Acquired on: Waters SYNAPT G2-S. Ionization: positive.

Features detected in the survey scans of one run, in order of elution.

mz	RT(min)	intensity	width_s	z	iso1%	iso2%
711.205	0.32	4.0e2	20	-	-	-
241.988	0.43	4.7e2	13	-	-	-
283.059	0.57	1.1e3	7	-	-	-
149.023	0.57	5.6e2	6	-	-	-
833.238	0.59	1.4e3	5	-	-	-
685.200	0.59	1.4e3	13	-	-	-
832.238	0.59	1.2e3	20	-	-	-
760.218	0.59	1.2e3	17	1	78	-
686.199	0.59	1.0e3	13	1	45	-
189.115	0.59	5.0e2	8	-	-	-
218.117	0.61	1.5e3	6	-	-	-
279.230	0.61	1.3e3	6	-	-	-
197.060	0.61	1.2e3	5	-	-	-
224.164	0.61	5.3e2	5	-	-	-
131.049	0.61	5.3e2	10	-	-	-
225.054	0.63	2.1e3	5	-	-	-
153.069	0.63	1.9e3	6	-	-	-
258.073	0.63	1.7e3	4	-	-	-
614.481	0.63	7.3e2	6	-	-	-
171.080	0.63	5.0e2	7	-	-	-
221.116	0.63	4.2e2	8	-	-	-
148.075	0.64	2.3e3	5	-	-	-
192.138	0.64	2.1e3	6	-	-	-
351.179	0.64	2.1e3	3	-	-	-
123.117	0.64	1.6e3	4	-	-	-
204.102	0.64	1.6e3	4	-	-	-
177.163	0.64	1.3e3	8	-	-	-
136.076	0.64	1.0e3	4	-	-	-
294.242	0.64	1.0e3	6	-	-	-
310.237	0.64	8.1e2	4	-	-	-
286.045	0.64	7.3e2	5	-	-	-
292.226	0.64	7.1e2	5	-	-	-
127.112	0.64	7.1e2	5	-	-	-
220.134	0.64	5.1e2	5	-	-	-
611.182	0.64	5.1e2	12	-	-	-
179.069	0.64	4.7e2	10	-	-	-
166.123	0.64	4.2e2	7	-	-	-
103.054	0.64	4.1e2	9	-	-	-
251.150	0.66	2.1e3	7	-	-	-
195.099	0.66	1.9e3	3	-	-	-
249.148	0.66	1.9e3	3	-	-	-
265.141	0.66	1.9e3	5	-	-	-
158.060	0.66	1.8e3	5	-	-	-
267.156	0.66	1.7e3	5	-	-	-
112.075	0.66	1.6e3	4	-	-	-
250.110	0.66	1.6e3	14	-	-	-
237.159	0.66	1.1e3	3	-	-	-
227.117	0.66	8.8e2	6	-	-	-
233.113	0.66	7.0e2	6	-	-	-
196.111	0.66	6.4e2	9	-	-	-
160.076	0.68	1.7e3	8	-	-	-
228.103	0.68	1.3e3	6	-	-	-
163.123	0.68	5.9e2	5	-	-	-
196.133	0.69	1.3e3	18	-	-	-
165.102	0.69	1.3e3	8	-	-	-
196.097	0.71	2.3e3	7	-	-	-
150.055	0.71	1.9e3	7	-	-	-
157.102	0.71	1.2e3	5	-	-	-
175.086	0.71	1.1e3	11	-	-	-
249.184	0.71	1.1e3	3	-	-	-
329.174	0.71	8.2e2	7	-	-	-
321.240	0.71	6.6e2	4	-	-	-
213.112	0.71	5.8e2	9	-	-	-
269.129	0.71	5.6e2	8	-	-	-
139.039	0.71	4.7e2	9	-	-	-
214.087	0.71	4.6e2	6	-	-	-
277.179	0.71	4.5e2	9	-	-	-
307.190	0.71	4.1e2	8	-	-	-
149.060	0.73	1.8e3	9	-	-	-
179.118	0.73	1.5e3	9	-	-	-
277.216	0.73	1.4e3	4	-	-	-
165.139	0.73	1.4e3	6	-	-	-
345.169	0.73	1.2e3	7	-	-	-
147.043	0.73	7.7e2	7	-	-	-
315.158	0.73	5.8e2	7	-	-	-
195.113	0.75	2.2e3	6	-	-	-
172.076	0.75	1.6e3	6	-	-	-
151.086	0.75	1.6e3	7	-	-	-
201.162	0.75	1.2e3	10	-	-	-
163.039	0.75	1.1e3	6	-	-	-
328.157	0.76	2.3e3	3	-	-	-
126.055	0.76	2.3e3	6	-	-	-
181.086	0.76	2.2e3	7	-	-	-
236.091	0.76	2.2e3	12	-	-	-
182.081	0.76	2.2e3	7	-	-	-
210.112	0.76	2.2e3	5	-	-	-
149.071	0.76	2.2e3	4	-	-	-
244.096	0.76	2.1e3	7	-	-	-
126.091	0.76	2.1e3	11	-	-	-
235.169	0.76	2.1e3	4	-	-	-
105.070	0.76	2.1e3	25	-	-	-
185.130	0.76	2.1e3	5	-	-	-
131.086	0.76	2.1e3	7	-	-	-
317.175	0.76	2.1e3	3	-	-	-
395.204	0.76	2.0e3	6	-	-	-
191.081	0.76	2.0e3	10	-	-	-
176.071	0.76	2.0e3	3	-	-	-
193.158	0.76	2.0e3	6	-	-	-
173.132	0.76	2.0e3	4	-	-	-
316.121	0.76	2.0e3	7	-	-	-
159.116	0.76	2.0e3	5	-	-	-
130.065	0.76	1.9e3	8	-	-	-
151.075	0.76	1.9e3	7	-	-	-
251.139	0.76	1.9e3	5	-	-	-
186.112	0.76	1.9e3	5	-	-	-
114.066	0.76	1.9e3	5	-	-	-
132.081	0.76	1.9e3	7	-	-	-
248.129	0.76	1.9e3	5	-	-	-
161.132	0.76	1.8e3	5	-	-	-
169.098	0.76	1.8e3	5	-	-	-
215.141	0.76	1.8e3	3	-	-	-
249.148	0.76	1.7e3	8	-	-	-
263.127	0.76	1.7e3	7	-	-	-
167.106	0.76	1.7e3	5	-	-	-
177.091	0.76	1.7e3	7	-	-	-
194.081	0.76	1.7e3	10	-	-	-
192.102	0.76	1.6e3	21	-	-	-
330.136	0.76	1.6e3	5	-	-	-
236.164	0.76	1.6e3	4	-	-	-
206.081	0.76	1.6e3	5	-	-	-
205.158	0.76	1.6e3	6	-	-	-
219.113	0.76	1.6e3	5	-	-	-
194.117	0.76	1.6e3	5	-	-	-
245.153	0.76	1.5e3	6	-	-	-
123.092	0.76	1.5e3	5	-	-	-
167.070	0.76	1.5e3	7	-	-	-
189.163	0.76	1.5e3	6	-	-	-
203.143	0.76	1.5e3	5	-	-	-
115.054	0.76	1.5e3	8	-	-	-
123.080	0.76	1.5e3	9	-	-	-
193.097	0.76	1.5e3	7	-	-	-
227.107	0.76	1.4e3	12	-	-	-
277.105	0.76	1.4e3	12	-	-	-
149.132	0.76	1.4e3	13	-	-	-
147.080	0.76	1.4e3	5	-	-	-
187.111	0.76	1.4e3	9	-	-	-
349.202	0.76	1.4e3	9	-	-	-
225.123	0.76	1.3e3	9	-	-	-
222.149	0.76	1.3e3	10	-	-	-
252.122	0.76	1.3e3	3	-	-	-
217.122	0.76	1.3e3	10	-	-	-
155.082	0.76	1.3e3	13	-	-	-
199.145	0.76	1.2e3	6	-	-	-
277.143	0.76	1.2e3	11	-	-	-
361.200	0.76	1.2e3	6	-	-	-
276.125	0.76	1.2e3	5	-	-	-
171.115	0.76	1.2e3	21	-	-	-
141.069	0.76	1.2e3	7	-	-	-
267.171	0.76	1.2e3	11	-	-	-
212.128	0.76	1.2e3	10	-	-	-
109.065	0.76	1.1e3	13	-	-	-
170.118	0.76	1.1e3	10	-	-	-
275.127	0.76	1.1e3	11	-	-	-
107.049	0.76	1.1e3	15	-	-	-
138.091	0.76	1.0e3	12	-	-	-
347.185	0.76	1.0e3	10	-	-	-
135.092	0.76	9.7e2	6	-	-	-
220.133	0.76	9.6e2	5	-	-	-
259.110	0.76	9.6e2	9	-	-	-
220.097	0.76	9.5e2	11	-	-	-
178.122	0.76	9.2e2	10	-	-	-
294.169	0.78	2.2e3	5	-	-	-
235.132	0.78	2.2e3	4	-	-	-
165.091	0.78	2.1e3	7	-	-	-
135.117	0.78	2.1e3	7	-	-	-
240.159	0.78	2.1e3	11	-	-	-
109.101	0.78	2.0e3	7	-	-	-
261.148	0.78	2.0e3	4	-	-	-
267.139	0.78	2.0e3	16	-	-	-
209.153	0.78	1.9e3	3	-	-	-
221.153	0.78	1.9e3	5	-	-	-
281.174	0.78	1.9e3	11	-	-	-
107.085	0.78	1.9e3	7	-	-	-
193.122	0.78	1.8e3	6	-	-	-
123.117	0.78	1.8e3	8	-	-	-
175.111	0.78	1.7e3	7	-	-	-
254.175	0.78	1.6e3	6	-	-	-
224.092	0.78	1.6e3	9	-	-	-
121.065	0.78	1.6e3	6	-	-	-
207.101	0.78	1.6e3	9	-	-	-
165.127	0.78	1.5e3	10	-	-	-
236.128	0.78	1.5e3	5	-	-	-
282.133	0.78	1.5e3	7	-	-	-
161.096	0.78	1.4e3	5	-	-	-
155.070	0.78	1.4e3	5	-	-	-
120.081	0.78	1.4e3	5	-	-	-
204.102	0.78	1.4e3	8	-	-	-
166.097	0.78	1.3e3	8	-	-	-
209.117	0.78	1.3e3	13	-	-	-
206.117	0.78	1.3e3	8	-	-	-
222.112	0.78	1.2e3	10	-	-	-
208.133	0.78	1.1e3	12	-	-	-
294.132	0.78	1.1e3	6	-	-	-
274.109	0.78	1.1e3	7	-	-	-
139.111	0.78	1.1e3	8	-	-	-
128.062	0.78	1.1e3	8	-	-	-
213.160	0.78	1.1e3	7	-	-	-
181.133	0.78	1.0e3	12	-	-	-
117.069	0.78	1.0e3	6	-	-	-
143.085	0.78	1.0e3	6	-	-	-
